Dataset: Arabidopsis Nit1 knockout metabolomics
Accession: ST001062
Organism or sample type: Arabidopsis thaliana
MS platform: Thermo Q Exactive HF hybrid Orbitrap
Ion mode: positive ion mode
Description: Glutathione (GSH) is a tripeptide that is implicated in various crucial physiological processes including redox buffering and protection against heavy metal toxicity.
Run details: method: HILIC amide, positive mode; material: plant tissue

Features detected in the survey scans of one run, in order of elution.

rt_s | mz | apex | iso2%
327 | 225.0758 | 2.8e6 | -
327 | 385.1244 | 2.2e6 | -
327 | 89.7772 | 1.4e6 | -
327 | 326.0636 | 1.4e6 | -
327 | 499.1051 | 1.3e6 | -
327 | 279.0833 | 1.2e6 | -
328 | 402.1217 | 6.9e6 | -
328 | 532.1318 | 1.5e6 | -
328 | 89.5264 | 9.1e6 | -
328 | 307.1766 | 7.0e6 | -
328 | 158.0271 | 5.2e6 | -
328 | 120.0656 | 1.5e6 | -
329 | 399.1401 | 9.0e6 | -
329 | 104.1071 | 8.1e6 | -
329 | 341.1632 | 7.1e6 | -
329 | 126.0663 | 2.0e6 | -
329 | 133.0608 | 1.7e6 | -
329 | 457.2069 | 1.5e6 | -
329 | 127.1230 | 3.3e6 | -
330 | 270.1549 | 8.5e6 | -
330 | 100.0758 | 7.9e6 | -
330 | 253.1283 | 6.3e6 | -
330 | 85.0285 | 1.3e6 | -
330 | 287.1239 | 4.6e6 | -
330 | 130.0975 | 1.9e6 | -
331 | 344.1165 | 8.2e6 | -
331 | 647.2715 | 6.4e6 | 10
331 | 453.1033 | 4.0e6 | -
331 | 191.1431 | 2.9e6 | -
331 | 145.0496 | 2.0e6 | -
331 | 229.1073 | 1.5e6 | -
331 | 441.1000 | 1.2e6 | -
331 | 92.0369 | 1.1e6 | -
331 | 96.0808 | 5.0e6 | -
331 | 74.0713 | 2.3e6 | -
331 | 406.1708 | 2.1e6 | -
331 | 436.0765 | 1.8e6 | -
331 | 340.1971 | 1.4e6 | -
332 | 148.0791 | 5.8e6 | -
332 | 118.0652 | 2.3e6 | -
